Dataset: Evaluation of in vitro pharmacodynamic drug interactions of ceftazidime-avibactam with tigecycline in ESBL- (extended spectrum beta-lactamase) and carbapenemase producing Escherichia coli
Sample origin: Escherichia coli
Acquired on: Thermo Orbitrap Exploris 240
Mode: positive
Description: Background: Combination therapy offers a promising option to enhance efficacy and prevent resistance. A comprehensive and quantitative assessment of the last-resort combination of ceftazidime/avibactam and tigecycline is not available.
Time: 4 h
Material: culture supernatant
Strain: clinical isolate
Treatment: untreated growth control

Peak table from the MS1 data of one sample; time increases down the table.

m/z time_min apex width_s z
314.2070 3.22 6.9e6 19 1
132.1017 3.22 5.8e6 22 -
120.0806 3.22 1.5e6 8 -
231.1584 3.22 8.6e5 20 -
231.1621 3.26 1.5e6 36 -
619.3437 3.26 9.9e5 16 -
629.4221 3.26 9.4e5 12 -
313.1543 3.28 8.8e5 10 1
236.1125 3.28 7.1e5 20 -
273.1441 3.28 5.6e5 50 -
229.1487 3.29 9.1e5 12 -
249.0901 3.29 7.7e5 18 -
556.3696 3.31 2.5e6 16 1
84.0806 3.31 1.1e6 18 -
641.4222 3.31 8.5e5 20 1
227.1752 3.31 7.8e5 19 -
560.3643 3.31 5.2e5 27 -
229.1475 3.33 1.1e6 36 -
487.3120 3.33 1.0e6 18 -
417.2162 3.33 9.9e5 20 -
460.2633 3.33 8.5e5 35 1
655.4380 3.33 5.2e5 16 -
185.1282 3.34 1.3e6 15 -
330.2019 3.34 5.4e5 10 -
590.3542 3.34 5.3e5 14 -
305.1492 3.36 1.7e6 13 -
120.0806 3.37 1.9e6 5 -
366.1785 3.37 6.6e5 16 -
166.0860 3.39 4.3e6 36 -
578.3543 3.40 1.6e6 32 -
231.2170 3.40 5.7e5 5 -
213.1596 3.42 2.8e6 36 -
346.2333 3.42 1.7e6 24 -
445.3016 3.42 9.6e5 15 -
584.3215 3.42 8.2e5 14 -
297.1264 3.43 5.1e6 28 1
413.2755 3.43 2.7e6 23 -
643.4380 3.43 2.3e6 19 1
104.1028 3.43 4.9e5 10 -
653.4199 3.45 1.1e6 19 -
414.2789 3.48 6.9e5 20 -
435.3538 3.49 6.1e5 8 1
437.3693 3.51 2.8e6 10 1
552.3502 3.51 5.9e5 13 -
104.1211 3.51 5.2e5 19 -
534.4218 3.53 1.0e6 9 1
619.4741 3.53 7.3e5 10 -
228.4181 3.53 6.8e5 15 -
105.1039 3.53 6.8e5 16 -
171.1490 3.54 4.4e6 19 1
207.2066 3.54 9.0e5 8 -
317.2199 3.54 6.8e5 18 -
548.3647 3.54 5.5e5 30 -
229.0972 3.57 1.1e6 13 -
542.3906 3.57 9.6e5 10 -
236.1158 3.57 8.6e5 37 -
281.0985 3.57 7.4e5 10 -
171.1126 3.57 5.1e5 20 -
654.4251 3.57 5.0e5 33 -
631.4378 3.59 6.7e6 16 1
550.3341 3.59 3.1e6 19 1
338.2045 3.59 2.2e6 32 -
482.2966 3.59 1.6e6 20 1
245.1282 3.59 9.3e5 12 -
364.1863 3.59 6.6e5 12 -
605.4586 3.59 5.2e5 8 -
530.3543 3.59 5.1e5 21 -
399.2599 3.60 4.2e6 20 1
459.2597 3.60 3.3e6 48 -
302.2071 3.60 1.9e6 20 1
104.1047 3.60 1.5e6 18 -
557.4013 3.60 1.3e6 28 -
259.1651 3.60 1.0e6 15 -
570.3026 3.60 6.8e5 14 1
156.0766 3.60 6.3e5 14 -
579.3574 3.60 5.8e5 10 -
231.1623 3.62 5.4e6 19 -
72.0794 3.62 2.7e6 21 -
651.4066 3.62 2.4e6 12 1
121.0646 3.62 1.4e6 10 -
219.1490 3.62 1.4e6 12 -
497.2422 3.62 1.3e6 12 1
138.0912 3.62 5.7e5 11 -
673.3885 3.62 5.2e5 8 -
270.1820 3.63 1.1e6 6 -
532.3698 3.63 9.6e5 15 1
564.3385 3.65 1.8e6 15 -
354.1786 3.65 1.7e6 30 -
231.1575 3.65 1.2e6 10 -
236.1219 3.66 6.8e6 50 -
185.1647 3.66 3.5e6 33 -
566.3541 3.66 2.6e6 13 1
247.1438 3.66 2.3e6 13 -
120.0806 3.66 1.6e6 26 -
272.1986 3.68 1.3e6 7 -
585.4075 3.68 8.7e5 9 -
270.2045 3.68 6.6e5 12 -
374.1473 3.68 4.9e5 14 -
270.1997 3.70 1.8e6 10 -
358.1734 3.70 8.6e5 11 -
73.0839 3.70 6.9e5 6 -
461.3330 3.70 6.0e5 16 -
565.3419 3.70 5.7e5 16 -
577.3702 3.70 5.7e5 10 -
556.3332 3.71 5.3e5 18 -
87.0996 3.73 1.3e6 21 -
228.4165 3.73 8.7e5 15 -
522.3364 3.73 6.3e5 9 -
562.3801 3.73 6.2e5 25 -
232.1672 3.74 4.7e6 24 -
461.2423 3.74 3.8e6 20 -
271.1893 3.74 3.2e6 12 1
342.2494 3.74 1.0e6 12 -
279.1334 3.74 6.8e5 21 -
112.0868 3.76 3.5e6 10 -
233.1770 3.76 3.2e6 24 -
200.1279 3.76 9.4e5 16 -
723.3910 3.76 9.1e5 17 1
760.4699 3.76 5.2e5 18 -
491.2858 3.77 6.6e6 21 1
235.1262 3.77 5.1e5 9 -
493.2286 3.79 1.7e6 19 -
86.0947 3.79 9.6e5 33 -
231.1626 3.81 5.5e6 14 -
639.4187 3.81 1.5e6 7 1
229.1469 3.81 1.4e6 15 -
462.2456 3.81 9.4e5 17 -
69.0697 3.81 5.6e5 19 -
259.1285 3.82 6.9e5 16 -
385.2441 3.84 3.2e6 19 1
231.2169 3.84 1.2e6 9 -
60.0443 3.84 7.9e5 42 -
513.2677 3.84 5.6e5 13 -
494.2321 3.84 5.0e5 21 -
221.0919 3.85 4.3e6 19 -
105.1101 3.85 6.2e5 7 -
166.0861 3.87 5.9e6 19 -
196.0966 3.87 6.3e5 14 -
175.0864 3.87 5.4e5 10 -
352.1628 3.87 5.3e5 14 -
627.4063 3.90 1.5e6 11 1
271.1762 3.90 1.1e6 16 -
221.1031 3.90 8.2e5 24 -
222.0952 3.90 5.6e5 19 -
229.1087 3.90 5.1e5 6 -
120.0806 3.91 1.9e6 6 -
542.3540 3.91 1.6e6 16 1
209.1282 3.93 7.7e5 15 -
160.1330 3.94 2.8e6 19 1
426.2019 3.96 1.9e6 22 1
779.5122 3.96 8.6e5 9 1
270.1821 3.96 7.4e5 6 -
639.4053 3.96 6.6e5 17 -
380.2174 3.99 5.6e5 17 1
131.1177 4.01 2.5e6 19 1
442.2654 4.01 1.7e6 17 1
739.4782 4.04 1.0e6 16 -
229.1087 4.04 9.0e5 6 -
454.2655 4.04 7.2e5 16 -
576.3410 4.05 1.1e6 15 1
348.1949 4.05 1.0e6 14 -
532.3096 4.07 1.1e6 26 -
319.2053 4.07 5.2e5 16 -
120.0806 4.08 2.8e6 10 -
738.4745 4.08 2.7e6 19 -
548.2837 4.08 1.2e6 29 -
431.2288 4.10 5.5e5 16 -
339.1659 4.13 2.7e6 19 1
295.1760 4.13 2.4e6 23 1
751.5062 4.15 1.2e6 16 1
392.1925 4.15 7.4e5 6 -
570.3491 4.15 5.8e5 17 -
244.1924 4.16 5.3e5 6 -
229.1062 4.18 3.1e6 19 -
554.3540 4.18 6.2e5 21 -
242.1780 4.19 6.6e5 9 -
132.0984 4.19 5.2e5 15 -
74.0711 4.21 2.3e6 4 -
229.0630 4.21 9.5e5 15 -
636.4151 4.22 1.5e6 16 -
228.4164 4.22 1.2e6 36 -
229.1140 4.22 6.5e5 14 -
229.1443 4.24 3.9e6 11 -
244.1923 4.24 7.2e5 13 -
251.1365 4.25 2.1e6 23 -
229.1767 4.25 7.6e5 16 -
229.1286 4.25 7.3e5 4 -
479.2842 4.25 5.0e5 15 -
120.0806 4.27 5.0e6 11 -
635.4116 4.27 4.4e6 16 -
583.3917 4.27 1.3e6 10 1
656.3646 4.27 1.1e6 11 1
229.1788 4.27 6.9e5 18 -
577.2737 4.27 6.9e5 23 -
132.0979 4.27 6.2e5 20 -
229.1184 4.27 5.9e5 25 -
305.3030 4.27 5.0e5 22 -
74.0711 4.28 5.4e6 7 -
229.2011 4.28 3.3e6 6 1
72.0806 4.28 2.7e6 13 -
432.1891 4.28 1.1e6 16 -
467.2973 4.28 9.4e5 7 -
540.3217 4.30 1.7e6 25 -
416.2152 4.30 1.2e6 17 -
543.3602 4.30 1.0e6 6 -
458.3051 4.30 8.9e5 32 -
587.3866 4.32 1.6e6 7 1
183.1490 4.33 2.0e6 25 -
267.1101 4.33 9.4e5 10 -
562.3256 4.33 7.4e5 15 -
624.3859 4.33 7.0e5 13 -
611.3750 4.33 6.6e5 19 -
539.3180 4.35 6.3e6 25 -
457.3016 4.35 2.5e6 19 -
669.3954 4.35 9.7e5 9 1
742.4695 4.36 1.6e6 19 -
229.2008 4.38 2.9e6 13 -
698.4434 4.38 2.3e6 17 -
607.3804 4.38 9.5e5 10 -
561.2999 4.38 7.1e5 20 -
558.3124 4.38 6.9e5 12 -
229.1660 4.39 2.8e6 20 -
346.2332 4.39 7.6e5 16 -
229.2036 4.41 2.5e6 10 -
181.0970 4.41 1.2e6 14 -
334.1792 4.41 1.2e6 12 -
228.4183 4.41 1.1e6 19 -
229.0607 4.41 6.5e5 12 -
620.3643 4.42 6.8e5 22 -
229.1637 4.44 6.9e6 16 -
244.1928 4.44 8.3e5 10 -
242.1761 4.44 7.1e5 9 -
212.0739 4.46 1.5e6 16 -
755.5012 4.46 1.3e6 10 1
158.0961 4.47 1.2e6 5 -
552.2785 4.47 1.0e6 21 -
334.2235 4.47 5.9e5 28 -
417.2162 4.49 2.2e6 16 1
711.4750 4.49 1.5e6 9 1
743.4728 4.49 7.0e5 21 -
599.3388 4.49 5.9e5 19 -
543.3854 4.49 5.4e5 10 -
531.3576 4.49 5.0e5 18 -
225.1598 4.50 3.9e6 13 1
358.2082 4.50 1.2e6 12 1
243.1831 4.50 1.2e6 13 -
536.3048 4.50 1.0e6 21 1
516.3290 4.50 9.9e5 18 -
433.2440 4.50 7.8e5 18 1
701.4430 4.50 7.2e5 25 -
714.4748 4.50 6.8e5 11 -
246.1889 4.50 6.0e5 16 -
633.3956 4.50 5.9e5 9 1
297.1554 4.50 5.9e5 14 -
559.3806 4.52 1.3e6 12 -
699.4469 4.52 8.1e5 20 -
492.2786 4.52 7.7e5 21 -
591.3524 4.52 6.3e5 19 -
201.1232 4.53 3.9e6 15 1
423.2598 4.53 3.4e6 29 -
471.3006 4.53 3.1e6 17 1
158.0962 4.53 2.0e6 5 -
685.4094 4.53 7.2e5 20 -
371.1920 4.53 5.1e5 16 -
473.2965 4.55 3.6e6 19 1
530.3541 4.55 1.9e6 32 -
214.0862 4.55 1.8e6 10 -
663.4275 4.55 1.7e6 17 1
132.1055 4.55 9.1e5 6 -
173.1283 4.56 3.4e6 16 -
508.2525 4.56 8.8e5 17 -
168.0923 4.56 5.2e5 9 -
302.2070 4.58 1.7e6 16 1
626.3749 4.59 2.0e6 11 1
221.0918 4.59 1.1e6 19 -
505.2764 4.59 5.2e5 19 -
392.2177 4.61 2.2e6 19 1
103.0541 4.61 1.8e6 6 -
130.0973 4.61 8.9e5 9 -
578.3209 4.61 8.2e5 45 -
297.1263 4.61 6.6e5 10 -
333.2209 4.63 6.1e6 22 -
287.1711 4.63 2.5e6 18 1
132.0983 4.63 1.6e6 6 -
666.3333 4.63 5.9e5 13 -
732.4276 4.63 5.9e5 12 -
166.0811 4.64 2.4e6 6 -
479.2971 4.64 1.4e6 37 -
589.3221 4.64 1.4e6 7 1
564.3384 4.64 1.4e6 11 1
207.0875 4.64 1.3e6 14 -
250.1299 4.64 9.6e5 12 -
542.3540 4.64 9.0e5 19 -
354.2134 4.64 7.1e5 7 -
315.2104 4.64 5.5e5 14 -
311.1022 4.66 5.5e6 9 1
557.2961 4.66 2.4e6 7 1
136.0755 4.66 1.4e6 10 -
120.0652 4.66 1.2e6 10 -
424.2633 4.66 9.2e5 19 -
612.3050 4.66 8.7e5 23 -
543.3575 4.66 6.5e5 10 -
557.3648 4.66 5.3e5 15 -
561.3681 4.67 5.3e6 30 -
523.3119 4.67 3.3e6 9 1
546.3490 4.67 2.5e6 34 1
333.1207 4.67 8.8e5 11 -
317.1467 4.67 7.1e5 7 -
554.3177 4.67 5.8e5 18 -
566.2713 4.67 5.7e5 9 -
334.1393 4.67 5.5e5 12 -
612.3594 4.67 4.9e5 15 -
249.1266 4.69 5.9e6 14 -
586.3074 4.69 5.2e5 18 -
263.1591 4.70 1.0e6 7 -
471.2915 4.70 1.0e6 25 -
443.2493 4.70 8.5e5 8 -
166.0963 4.70 7.8e5 7 -
305.1605 4.70 5.4e5 9 -
187.1439 4.72 3.7e6 14 -
131.0489 4.72 3.5e6 8 -
314.2071 4.72 2.3e6 28 -
562.3701 4.72 9.9e5 31 -
492.2892 4.72 9.6e5 18 -
355.2336 4.72 8.1e5 13 -
192.1017 4.72 6.4e5 47 -
158.1173 4.72 6.3e5 17 -
370.1735 4.73 6.3e6 17 1
354.1995 4.73 4.0e6 18 1
72.0806 4.73 1.9e6 12 -
600.3231 4.73 1.3e6 24 -
523.2392 4.73 1.1e6 13 -
513.2679 4.73 6.3e5 19 -
452.2497 4.73 5.1e5 18 -
263.1293 4.75 6.0e6 16 1
263.1505 4.75 3.1e6 14 -
107.0490 4.75 1.3e6 12 -
120.0847 4.75 7.0e5 9 -
217.1333 4.75 5.7e5 19 -
171.1029 4.75 5.3e5 13 -
288.1484 4.76 2.9e6 9 -
178.0861 4.76 8.7e5 13 -
525.2701 4.78 6.0e6 12 1
264.1359 4.78 5.0e6 16 -
491.2858 4.78 4.3e6 18 -
285.1206 4.78 3.1e6 15 1
126.1007 4.78 2.9e6 14 -
537.2547 4.78 2.1e6 18 1
65.7851 4.78 2.0e6 17 -
581.3369 4.78 8.6e5 15 -
121.0776 4.78 6.2e5 11 -
335.1712 4.78 6.1e5 10 -
316.1863 4.78 5.9e5 18 -
576.3382 4.79 2.0e6 17 -
228.4162 4.79 1.4e6 20 -
634.3070 4.79 1.1e6 17 -
65.7845 4.79 6.7e5 20 -
118.0650 4.79 5.8e5 14 -
263.1458 4.81 6.2e6 18 -
103.0541 4.81 4.7e6 12 1
166.0896 4.81 4.0e6 16 1
166.0814 4.81 3.8e6 6 -
190.0860 4.81 2.0e6 11 -
166.1148 4.81 1.5e6 16 -
120.0778 4.81 1.2e6 7 -
304.1643 4.81 1.2e6 9 -
481.2651 4.81 1.1e6 8 -
166.0581 4.81 9.4e5 9 -
468.2810 4.81 8.2e5 14 -
303.0924 4.81 5.8e5 7 -
547.2516 4.81 5.2e5 16 -
166.0919 4.82 2.6e6 10 1
228.4179 4.82 1.5e6 17 -
166.0933 4.82 1.2e6 13 -
263.1266 4.84 2.6e6 14 -
305.1735 4.84 2.5e6 11 -
301.0945 4.86 3.8e6 13 1
610.3548 4.86 2.7e6 18 1
263.1531 4.86 2.1e6 16 -
214.0860 4.86 1.7e6 8 -
263.0825 4.86 1.4e6 11 -
263.1152 4.86 1.2e6 11 -
509.2387 4.86 1.1e6 11 -
245.1281 4.86 7.0e5 16 -
588.2898 4.86 5.3e5 7 -
247.1074 4.87 5.6e6 16 1
263.1961 4.87 2.3e6 18 -
516.3385 4.87 2.2e6 16 1
158.0963 4.87 1.6e6 7 -
241.1545 4.87 7.0e5 7 -
269.0892 4.87 5.8e5 7 -
636.3591 4.87 5.0e5 17 -
408.2125 4.89 2.7e6 16 1
334.1757 4.89 2.3e6 19 -
263.1218 4.89 1.4e6 22 -
133.1077 4.89 1.0e6 7 -
577.3413 4.89 6.9e5 18 -
346.2333 4.89 6.2e5 12 -
648.3103 4.90 8.6e5 18 -
550.3227 4.92 5.6e6 13 1
